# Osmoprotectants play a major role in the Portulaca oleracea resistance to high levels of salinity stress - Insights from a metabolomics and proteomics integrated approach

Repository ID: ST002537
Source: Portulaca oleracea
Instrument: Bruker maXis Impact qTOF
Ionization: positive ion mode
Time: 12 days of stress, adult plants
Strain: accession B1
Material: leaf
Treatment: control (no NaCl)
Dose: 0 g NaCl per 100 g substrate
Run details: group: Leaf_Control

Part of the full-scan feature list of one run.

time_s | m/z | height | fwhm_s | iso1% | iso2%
496 | 882.694 | 8.1e2 | 15 | - | -
497 | 788.582 | 1.8e3 | 5 | - | -
497 | 308.194 | 1.0e3 | 13 | - | -
497 | 1012.723 | 9.6e2 | 6 | - | -
497 | 642.466 | 9.5e2 | 5 | - | -
497 | 772.610 | 1.2e3 | 8 | - | -
497 | 430.913 | 1.1e3 | 27 | - | -
497 | 388.254 | 1.0e3 | 16 | - | -
498 | 299.257 | 9.9e2 | 10 | - | -
498 | 954.683 | 8.8e2 | 20 | - | -
498 | 805.604 | 1.0e3 | 6 | 67 | -
499 | 681.493 | 1.0e3 | 69 | - | -
499 | 821.581 | 1.0e3 | 11 | - | -
499 | 693.495 | 8.2e2 | 9 | - | -
499 | 836.610 | 1.0e3 | 4 | - | -
499 | 569.429 | 9.6e2 | 4 | - | -
499 | 664.466 | 8.6e2 | 4 | - | -
499 | 654.333 | 8.8e2 | 4 | - | -
499 | 1048.802 | 7.9e2 | 5 | - | -
500 | 306.894 | 1.2e3 | 78 | - | -
500 | 739.537 | 1.1e3 | 49 | - | -
500 | 360.323 | 9.0e2 | 6 | - | -
500 | 868.121 | 8.0e2 | 6 | - | -
501 | 925.662 | 1.1e3 | 40 | - | -
501 | 897.142 | 8.2e2 | 3 | - | -
501 | 778.231 | 8.9e2 | 11 | - | -
502 | 299.161 | 1.1e3 | 11 | - | -
503 | 896.640 | 1.2e3 | 15 | - | -
503 | 983.703 | 8.7e2 | 9 | - | -
503 | 300.931 | 7.8e2 | 5 | - | -
503 | 758.221 | 9.7e2 | 6 | 118 | -
503 | 681.160 | 9.2e2 | 12 | - | -
504 | 894.315 | 8.7e2 | 7 | - | -
504 | 324.152 | 1.1e3 | 68 | - | -
504 | 778.566 | 8.7e2 | 7 | - | -
504 | 913.662 | 8.1e2 | 21 | - | -
504 | 855.954 | 8.0e2 | 4 | - | -
505 | 495.831 | 1.1e3 | 7 | - | -
505 | 719.853 | 9.9e2 | 3 | - | -
505 | 623.031 | 8.8e2 | 38 | - | -
505 | 339.345 | 1.3e3 | 73 | - | -
505 | 344.227 | 1.1e3 | 46 | - | -
506 | 329.005 | 1.7e3 | 29 | - | -
506 | 539.421 | 1.1e3 | 12 | - | -
506 | 523.447 | 1.1e3 | 9 | - | -
506 | 816.926 | 9.6e2 | 29 | - | -
506 | 550.628 | 7.8e2 | 7 | - | -
507 | 700.508 | 1.1e3 | 6 | 115 | -
507 | 933.007 | 8.8e2 | 5 | - | -
507 | 867.618 | 8.6e2 | 16 | 67 | -
507 | 397.271 | 1.0e3 | 12 | - | -
507 | 313.274 | 9.1e2 | 11 | - | -
507 | 720.189 | 8.3e2 | 10 | - | -
508 | 952.691 | 1.1e3 | 3 | - | -
508 | 486.305 | 9.1e2 | 12 | - | -
508 | 431.239 | 8.8e2 | 7 | - | -
508 | 926.161 | 8.5e2 | 14 | - | -
509 | 1013.224 | 9.6e2 | 19 | - | -
509 | 468.389 | 9.6e2 | 9 | - | -
510 | 763.603 | 8.2e2 | 17 | - | -
510 | 739.871 | 7.8e2 | 7 | - | -
510 | 1042.246 | 7.8e2 | 6 | - | -
511 | 531.854 | 1.0e3 | 4 | - | -
511 | 310.200 | 9.2e2 | 5 | - | -
511 | 681.159 | 8.2e2 | 6 | - | -
511 | 720.525 | 8.2e2 | 11 | - | -
511 | 836.607 | 8.1e2 | 4 | - | -
511 | 800.646 | 1.3e3 | 29 | - | -
512 | 722.515 | 1.1e3 | 14 | - | -
512 | 739.202 | 9.6e2 | 26 | - | -
512 | 299.161 | 8.0e2 | 8 | - | -
512 | 797.915 | 8.3e2 | 9 | - | -
512 | 868.120 | 8.1e2 | 11 | - | -
512 | 313.273 | 7.8e2 | 4 | - | -
513 | 805.598 | 1.1e3 | 7 | - | -
513 | 832.239 | 9.8e2 | 5 | - | -
514 | 758.883 | 1.2e3 | 55 | - | -
514 | 816.924 | 8.0e2 | 6 | - | -
514 | 662.148 | 1.0e3 | 10 | - | -
514 | 839.099 | 7.8e2 | 6 | - | -
515 | 983.703 | 7.8e2 | 6 | 143 | -
515 | 367.113 | 1.1e3 | 3 | - | -
515 | 926.164 | 1.0e3 | 9 | - | -
515 | 549.406 | 8.7e2 | 26 | - | -
515 | 495.831 | 8.4e2 | 18 | - | -
516 | 855.621 | 9.2e2 | 38 | - | -
516 | 397.271 | 1.1e3 | 39 | - | -
516 | 781.057 | 9.9e2 | 14 | - | -
516 | 778.231 | 9.4e2 | 13 | - | -
516 | 664.467 | 8.6e2 | 11 | - | -
517 | 433.401 | 1.5e3 | 14 | - | -
517 | 304.896 | 1.6e3 | 57 | - | -
517 | 897.141 | 9.6e2 | 27 | - | -
518 | 858.694 | 1.0e3 | 13 | - | -
518 | 809.577 | 8.8e2 | 20 | - | -
518 | 482.404 | 8.4e2 | 2 | - | -
518 | 428.446 | 1.1e3 | 13 | - | -
518 | 433.330 | 8.9e2 | 4 | - | -
518 | 316.867 | 8.3e2 | 3 | - | -
519 | 351.398 | 1.2e3 | 12 | - | -
